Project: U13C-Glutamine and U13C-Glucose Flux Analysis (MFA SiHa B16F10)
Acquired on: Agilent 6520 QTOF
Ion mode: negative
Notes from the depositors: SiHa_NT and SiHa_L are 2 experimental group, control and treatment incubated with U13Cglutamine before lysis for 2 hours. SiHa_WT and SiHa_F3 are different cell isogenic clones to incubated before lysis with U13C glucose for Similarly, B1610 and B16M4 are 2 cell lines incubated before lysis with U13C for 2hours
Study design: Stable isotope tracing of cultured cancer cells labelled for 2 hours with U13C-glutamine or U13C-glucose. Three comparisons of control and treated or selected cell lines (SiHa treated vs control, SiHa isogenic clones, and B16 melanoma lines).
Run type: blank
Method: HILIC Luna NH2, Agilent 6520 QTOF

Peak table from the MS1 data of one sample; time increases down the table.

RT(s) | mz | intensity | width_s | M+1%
1143 | 499.843 | 1.2e3 | 31 | -
1143 | 491.299 | 9.4e2 | 53 | -
1143 | 235.110 | 7.9e2 | 11 | -
1144 | 390.253 | 1.4e3 | 39 | -
1144 | 307.078 | 1.3e3 | 31 | -
1145 | 257.925 | 1.6e3 | 25 | -
1145 | 501.839 | 8.1e2 | 30 | -
1146 | 353.858 | 1.8e3 | 57 | -
1146 | 265.005 | 1.3e3 | 60 | -
1146 | 380.904 | 1.3e3 | 82 | -
1146 | 581.364 | 1.1e3 | 35 | -
1146 | 198.955 | 9.4e2 | 39 | -
1146 | 672.751 | 7.4e2 | 50 | -
1147 | 351.860 | 1.2e3 | 19 | -
1147 | 260.921 | 1.2e3 | 9 | -
1147 | 435.282 | 1.1e3 | 35 | -
1147 | 275.109 | 1.1e3 | 10 | -
1147 | 364.892 | 9.5e2 | 7 | -
1147 | 426.022 | 9.1e2 | 21 | -
1147 | 418.252 | 8.8e2 | 21 | -
1147 | 445.289 | 8.7e2 | 16 | -
1147 | 609.348 | 7.5e2 | 19 | -
1148 | 176.974 | 1.1e3 | 9 | -
1149 | 475.305 | 1.7e3 | 18 | 50
1149 | 259.921 | 1.6e3 | 99 | -
1149 | 473.291 | 1.5e3 | 48 | -
1150 | 177.035 | 1.1e3 | 23 | -
1150 | 254.904 | 1.0e3 | 33 | -
1150 | 283.265 | 8.9e2 | 47 | -
1150 | 285.100 | 8.2e2 | 6 | -
1151 | 120.039 | 1.0e3 | 29 | -
1151 | 261.127 | 9.7e2 | 42 | -
1152 | 399.864 | 1.7e3 | 58 | -
1152 | 288.915 | 1.7e3 | 30 | -
1152 | 439.876 | 1.6e3 | 72 | -
1152 | 491.304 | 1.0e3 | 16 | -
1152 | 630.798 | 8.4e2 | 46 | 45
1153 | 288.910 | 1.8e3 | 14 | -
1153 | 361.193 | 9.0e2 | 9 | -
1154 | 966.997 | 1.5e3 | 231 | -
1154 | 138.936 | 1.2e3 | 42 | -
1154 | 434.975 | 1.1e3 | 39 | -
1154 | 400.861 | 8.1e2 | 68 | -
1154 | 283.261 | 7.9e2 | 8 | -
1154 | 334.145 | 7.5e2 | 29 | -
1154 | 445.287 | 7.4e2 | 15 | -
1155 | 554.815 | 9.7e2 | 34 | -
1155 | 235.112 | 9.1e2 | 9 | -
1155 | 276.883 | 8.8e2 | 48 | -
1155 | 376.863 | 7.4e2 | 25 | -
1156 | 275.105 | 1.2e3 | 14 | -
1157 | 253.018 | 1.2e3 | 9 | -
1157 | 406.251 | 1.1e3 | 34 | -
1157 | 465.285 | 1.1e3 | 23 | 41
1157 | 550.771 | 9.2e2 | 23 | -
1157 | 364.892 | 8.7e2 | 9 | -
1157 | 516.805 | 8.5e2 | 7 | -
1158 | 475.301 | 1.6e3 | 15 | -
1158 | 150.935 | 1.4e3 | 19 | -
1158 | 339.898 | 1.0e3 | 27 | -
1158 | 406.245 | 9.1e2 | 9 | -
1158 | 477.294 | 8.5e2 | 38 | -
1159 | 186.973 | 1.6e3 | 101 | -
1159 | 448.271 | 1.2e3 | 32 | -
1159 | 233.045 | 1.2e3 | 25 | -
1159 | 363.206 | 7.9e2 | 14 | -
1159 | 407.274 | 7.7e2 | 14 | -
1160 | 372.866 | 1.7e3 | 66 | 30
1160 | 354.856 | 1.6e3 | 95 | -
1160 | 217.100 | 9.4e2 | 8 | -
1160 | 491.801 | 8.3e2 | 21 | -
1161 | 259.922 | 1.8e3 | 8 | -
1161 | 519.848 | 1.7e3 | 56 | -
1161 | 441.873 | 1.5e3 | 44 | -
1161 | 478.838 | 1.1e3 | 49 | -
1161 | 265.003 | 1.0e3 | 7 | -
1162 | 257.923 | 1.6e3 | 4 | -
1162 | 595.783 | 1.3e3 | 24 | -
1163 | 271.097 | 1.1e3 | 19 | -
1164 | 302.053 | 1.3e3 | 8 | -
1164 | 98.953 | 1.3e3 | 110 | -
1164 | 318.150 | 8.7e2 | 20 | -
1165 | 614.780 | 8.5e2 | 15 | -
1165 | 492.801 | 8.3e2 | 26 | -
1165 | 254.913 | 7.6e2 | 9 | -
1166 | 461.290 | 1.7e3 | 71 | 43
1166 | 351.864 | 1.3e3 | 8 | -
1166 | 264.013 | 1.2e3 | 6 | -
1166 | 233.049 | 1.2e3 | 6 | -
1166 | 235.117 | 7.9e2 | 8 | -
1167 | 537.808 | 1.1e3 | 72 | -
1167 | 98.960 | 1.0e3 | 16 | -
1167 | 152.937 | 9.2e2 | 7 | -
1167 | 217.106 | 9.1e2 | 15 | -
1167 | 445.302 | 8.0e2 | 8 | -
1167 | 502.840 | 7.6e2 | 27 | -
1168 | 174.064 | 1.6e3 | 5 | -
1168 | 307.086 | 1.2e3 | 8 | -
1168 | 192.075 | 1.1e3 | 8 | -
1168 | 235.188 | 8.5e2 | 18 | -
1168 | 340.990 | 8.5e2 | 17 | -
1170 | 320.070 | 1.8e3 | 11 | -
1170 | 390.258 | 1.3e3 | 13 | -
1170 | 347.220 | 1.0e3 | 14 | -
1170 | 271.106 | 1.0e3 | 16 | -
1170 | 657.793 | 1.0e3 | 36 | -
1170 | 132.943 | 7.6e2 | 11 | -
1171 | 672.759 | 8.1e2 | 32 | -
1172 | 372.872 | 1.5e3 | 9 | -
1173 | 210.936 | 1.6e3 | 12 | -
1173 | 448.277 | 1.1e3 | 24 | -
1173 | 442.870 | 1.0e3 | 92 | -
1173 | 419.095 | 1.0e3 | 10 | -
1173 | 254.965 | 8.0e2 | 9 | -
1173 | 491.807 | 7.6e2 | 17 | -
1174 | 580.816 | 1.7e3 | 54 | -
1174 | 432.276 | 1.4e3 | 9 | -
1174 | 499.850 | 1.2e3 | 29 | -
1174 | 275.114 | 1.1e3 | 10 | -
1174 | 318.158 | 8.3e2 | 15 | -
1174 | 276.889 | 8.1e2 | 11 | -
1174 | 418.257 | 8.1e2 | 14 | -
1175 | 461.300 | 1.5e3 | 10 | -
1175 | 159.902 | 1.3e3 | 10 | -
1175 | 276.941 | 7.6e2 | 12 | -
1176 | 191.029 | 1.6e3 | 5 | -
1176 | 372.877 | 1.4e3 | 7 | -
1176 | 259.932 | 1.4e3 | 10 | -
1176 | 270.895 | 1.3e3 | 16 | -
1176 | 435.289 | 1.2e3 | 12 | -
1176 | 134.982 | 1.2e3 | 10 | -
1176 | 233.061 | 1.1e3 | 6 | -
1176 | 423.275 | 1.1e3 | 101 | -
1176 | 265.155 | 9.4e2 | 13 | -
1176 | 197.001 | 9.4e2 | 9 | -
1176 | 235.123 | 9.0e2 | 6 | -
1176 | 419.100 | 8.6e2 | 11 | -
1176 | 640.791 | 7.9e2 | 12 | -
1176 | 459.833 | 7.5e2 | 44 | -
1176 | 363.213 | 7.4e2 | 14 | -
1177 | 264.018 | 1.5e3 | 10 | -
1177 | 595.793 | 1.2e3 | 11 | -
1177 | 404.244 | 1.1e3 | 4 | -
1177 | 177.045 | 1.1e3 | 10 | -
1177 | 254.917 | 9.4e2 | 5 | -
1177 | 457.302 | 8.8e2 | 10 | -
1177 | 157.133 | 8.7e2 | 10 | -
1177 | 117.939 | 8.6e2 | 16 | -
1178 | 520.853 | 1.5e3 | 19 | 31
1178 | 351.870 | 1.2e3 | 16 | -
1178 | 260.932 | 1.1e3 | 11 | -
1178 | 304.181 | 1.1e3 | 6 | -
1178 | 193.065 | 9.5e2 | 10 | -
1178 | 361.198 | 9.2e2 | 20 | -
1178 | 152.941 | 8.9e2 | 8 | -
1178 | 217.112 | 8.3e2 | 10 | -
1179 | 174.069 | 1.7e3 | 10 | -
1179 | 475.310 | 1.6e3 | 24 | -
1179 | 432.840 | 1.2e3 | 16 | -
1179 | 253.028 | 1.1e3 | 12 | -
1179 | 358.888 | 1.0e3 | 18 | -
1179 | 337.071 | 8.5e2 | 9 | -
1179 | 551.822 | 7.8e2 | 13 | -
1180 | 639.788 | 1.0e3 | 42 | -
1180 | 406.258 | 9.0e2 | 10 | -
1180 | 491.311 | 7.8e2 | 16 | -
1180 | 308.088 | 7.6e2 | 10 | -
1180 | 285.056 | 7.5e2 | 10 | -
1182 | 441.879 | 1.3e3 | 16 | -
1182 | 657.800 | 1.0e3 | 12 | -
1182 | 465.294 | 8.9e2 | 13 | -
1183 | 463.286 | 1.1e3 | 18 | -
1183 | 442.876 | 1.1e3 | 8 | -
1183 | 640.780 | 8.0e2 | 5 | -
1184 | 760.775 | 8.5e2 | 20 | -
1184 | 193.059 | 7.4e2 | 8 | -
1186 | 260.920 | 1.0e3 | 5 | -
1187 | 270.886 | 1.3e3 | 9 | -
1187 | 255.232 | 1.1e3 | 53 | -
1187 | 491.798 | 1.0e3 | 9 | -
1187 | 465.283 | 1.0e3 | 23 | -
1187 | 196.990 | 7.6e2 | 24 | -
1188 | 275.104 | 1.1e3 | 13 | -
1188 | 208.069 | 1.1e3 | 32 | -
1188 | 198.953 | 8.7e2 | 18 | -
1188 | 489.298 | 8.0e2 | 24 | -
1189 | 416.269 | 1.6e3 | 18 | -
1189 | 450.292 | 9.5e2 | 36 | -
1189 | 312.989 | 8.4e2 | 7 | -
1190 | 655.793 | 1.0e3 | 69 | -
1190 | 304.167 | 9.3e2 | 22 | -
1191 | 459.308 | 1.5e3 | 71 | -
1191 | 134.972 | 1.1e3 | 11 | -
1191 | 434.292 | 1.1e3 | 13 | -
1191 | 400.864 | 9.9e2 | 28 | -
1191 | 120.039 | 9.6e2 | 18 | -
1191 | 397.042 | 7.8e2 | 11 | -
1192 | 317.889 | 1.0e3 | 6 | -
1192 | 613.782 | 1.0e3 | 16 | -
1192 | 285.092 | 8.5e2 | 6 | -
